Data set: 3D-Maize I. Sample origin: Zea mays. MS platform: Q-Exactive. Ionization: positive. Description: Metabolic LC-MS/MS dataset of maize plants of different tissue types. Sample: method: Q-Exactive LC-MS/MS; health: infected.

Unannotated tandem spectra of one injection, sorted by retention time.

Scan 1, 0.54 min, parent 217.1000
VS [above 70% of base peak]: [158.0811]
S [30-70%]: [87.0456 155.0703]
M [10-30%]: [175.0008 173.0835 111.0456 86.0615 172.0990 156.9885]
W [below 10%]: [112.0771 116.0721 186.0784 172.9546 83.0505]

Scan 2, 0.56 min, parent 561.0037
VS [above 70% of base peak]: [248.9916 205.0019 186.9913]
S [30-70%]: [230.9812 386.9943 404.9975]
M [10-30%]: [161.0144 342.9969]
W [below 10%]: [249.9953 267.0063 299.0074 206.0087 168.9834 212.9740]

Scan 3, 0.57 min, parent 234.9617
VS [above 70% of base peak]: [230.9809 186.9914]
S [30-70%]: [205.0020 158.9968 211.9409 125.0012 193.9305]
M [10-30%]: [144.1039 158.0070 193.9998 190.1099 78.9570 87.0455 172.0047]

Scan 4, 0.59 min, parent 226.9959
VS [above 70% of base peak]: [113.9641 116.0712 208.0602 170.0836 131.9761]
S [30-70%]: [204.9673 90.9492 165.0444 202.9672 84.0459 180.0674 174.9709 186.9932]
M [10-30%]: [108.9598]

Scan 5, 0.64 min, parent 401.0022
VS [above 70% of base peak]: [263.0070]
S [30-70%]: [219.0177 205.0018 244.9965 186.9914 201.0073 202.9634]
M [10-30%]: [296.9747 177.0571 173.0149 248.9956 237.0329 161.0137 184.9564]

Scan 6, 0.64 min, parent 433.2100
VS [above 70% of base peak]: [155.0703]
S [30-70%]: [433.2071]
M [10-30%]: [173.0834 111.0445 217.1065 156.0759]
W [below 10%]: [389.1895 252.9606 83.0504]

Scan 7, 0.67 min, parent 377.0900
VS [above 70% of base peak]: [377.0846]
S [30-70%]: [231.0115 163.0391 147.0462]
M [10-30%]: [169.0285 180.0313]
W [below 10%]: [215.0550 172.9916 339.7812 218.9829 210.9725 97.0296 85.0293 163.0292]

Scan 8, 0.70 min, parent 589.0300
VS [above 70% of base peak]: [263.0070]
S [30-70%]: [245.0009 219.0176 201.0098]
M [10-30%]: [401.0105 415.0251 205.0045 186.9940 237.0307]
W [below 10%]: [281.0215 173.0143 369.0097 248.9964 226.9894]

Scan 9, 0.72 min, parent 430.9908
VS [above 70% of base peak]: [155.0703 216.9794 172.9896]
S [30-70%]: [170.9738 104.9638 122.9742 188.9848 266.9952 90.9483]
M [10-30%]: [310.9907 198.9712 202.9671 263.0119 173.0835]

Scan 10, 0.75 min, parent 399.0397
VS [above 70% of base peak]: [263.0074]
S [30-70%]: [159.0524 245.0011 219.0211 177.0633 203.0429 186.9914 205.0027 185.0299]
M [10-30%]: [323.0302 211.0246 225.0639 201.0100 367.0208]

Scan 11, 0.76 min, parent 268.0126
VS [above 70% of base peak]: [263.0074]
S [30-70%]: [219.0175 173.0122 244.9966 186.9941 130.9835 201.0069]
M [10-30%]: [155.0015 205.0050 237.0286 113.9653 116.9665 175.0302 196.9924]

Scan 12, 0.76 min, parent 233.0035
VS [above 70% of base peak]: [87.0455]
S [30-70%]: [172.0968]
M [10-30%]: [158.9966 189.0134 186.9919 205.0049 173.1029 164.0365 161.0232 88.0485]
W [below 10%]: [233.0057 171.0674 188.0939 88.0228]

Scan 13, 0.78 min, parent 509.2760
VS [above 70% of base peak]: [509.2760]
S [30-70%]: [129.1406 112.1139]
M [10-30%]: [364.1176 435.2021]
W [below 10%]: [365.1269 492.2583 155.1196 84.0825 498.1856 265.0515 436.1990 90.0458 243.2399]

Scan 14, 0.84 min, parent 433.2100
VS [above 70% of base peak]: [155.0703]
S [30-70%]: [433.2072]
M [10-30%]: [173.0811 217.1066 111.0445]
W [below 10%]: [389.1885 156.0755 83.0507 127.0767]

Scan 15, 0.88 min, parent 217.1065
VS [above 70% of base peak]: [217.1056 155.0702]
S [30-70%]: [172.9532 194.9442 173.0811 111.0444]
M [10-30%]: [190.9658 163.0412 158.0832 129.0560 156.0756 87.0454 86.0612]
W [below 10%]: [83.0501]

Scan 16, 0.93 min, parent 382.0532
VS [above 70% of base peak]: [382.0529]
M [10-30%]: [207.0324 185.0435]
W [below 10%]: [147.0070 234.9950 108.0433 131.8914]

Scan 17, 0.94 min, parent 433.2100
VS [above 70% of base peak]: [155.0703]
S [30-70%]: [433.2062]
M [10-30%]: [173.0835 217.1072 111.0456 156.0760]
W [below 10%]: [366.0864 83.0504 389.1895 252.9593]

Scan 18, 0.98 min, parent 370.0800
VS [above 70% of base peak]: [138.0549 166.0499 147.0440]
M [10-30%]: [110.0616 177.0546 163.0412 139.0589]
W [below 10%]: [164.0362 167.0549 145.0298 85.0297 97.0297 127.0399]

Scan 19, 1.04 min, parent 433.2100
VS [above 70% of base peak]: [155.0702]
M [10-30%]: [433.2059 173.0833 217.1073 156.0758]
W [below 10%]: [111.0457 389.1886 83.0503]

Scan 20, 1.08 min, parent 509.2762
VS [above 70% of base peak]: [509.2754]
S [30-70%]: [129.1403 112.1123 364.1185]
M [10-30%]: [435.1929]
W [below 10%]: [492.2601 365.1282 307.0646 84.0821 436.2027 155.1198 113.1169 130.1437 308.0670]

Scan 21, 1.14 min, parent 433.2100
VS [above 70% of base peak]: [155.0702]
S [30-70%]: [433.2065]
M [10-30%]: [173.0807 111.0446 217.1074 389.1807 83.0505]
W [below 10%]: [156.0757]

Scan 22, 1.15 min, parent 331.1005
VS [above 70% of base peak]: [331.0999]
M [10-30%]: [169.0495 287.1142 125.0609]
W [below 10%]: [308.9020 168.0670 152.0721 111.0450 87.0451 86.0977 245.3106 209.8695 97.9198 126.9992]

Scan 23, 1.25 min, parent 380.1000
VS [above 70% of base peak]: [380.0951]
M [10-30%]: [218.0460]
W [below 10%]: [269.1872 92.9636 157.9068 76.9387]

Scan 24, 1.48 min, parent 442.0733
VS [above 70% of base peak]: [208.0605]
M [10-30%]: [312.0413 296.0654]
W [below 10%]: [185.0443 396.0652 294.0309 282.0657 212.0934 336.0449 270.0337 358.9051 94.0950 182.1855 172.0980]

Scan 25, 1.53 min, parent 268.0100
VS [above 70% of base peak]: [84.9603]
M [10-30%]: [102.9705 240.0210 258.0325]
W [below 10%]: [120.9820]

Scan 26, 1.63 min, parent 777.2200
VS [above 70% of base peak]: [194.0447 224.0553 166.0499]
S [30-70%]: [196.0605 212.0552]
M [10-30%]: [242.0655 225.0630 195.0484 181.0366 167.0535]
W [below 10%]: [178.0524 197.0660 153.0560]

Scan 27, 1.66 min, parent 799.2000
VS [above 70% of base peak]: [426.1005]
S [30-70%]: [185.0421 231.0477]
M [10-30%]: [203.0532 396.0913 427.1127 266.9869 191.0575 209.9879]
W [below 10%]: [239.9989 427.0232 283.9887 166.0519]

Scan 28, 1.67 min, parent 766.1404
VS [above 70% of base peak]: [185.0420 396.0901]
S [30-70%]: [231.0476]
M [10-30%]: [166.0523 194.0447 203.0528 397.0927 163.0395 231.0122 212.0589 195.0520]
W [below 10%]: [186.0475 410.1084 213.0611]

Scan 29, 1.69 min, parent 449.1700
VS [above 70% of base peak]: [287.0551]
S [30-70%]: [224.0554 433.2058 155.0725]
M [10-30%]: [288.0583 196.0604 273.0321]
W [below 10%]: [242.0691 217.1101 255.0206 163.0405 85.0294 225.0616 173.0824]

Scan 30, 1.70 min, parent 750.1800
VS [above 70% of base peak]: [185.0420 396.0906 380.0951]
S [30-70%]: [231.0473]
M [10-30%]: [194.0479 166.0499 397.0937 381.1049 377.0909 203.0557 195.0508]
W [below 10%]: [167.0552 163.0411 212.0570]
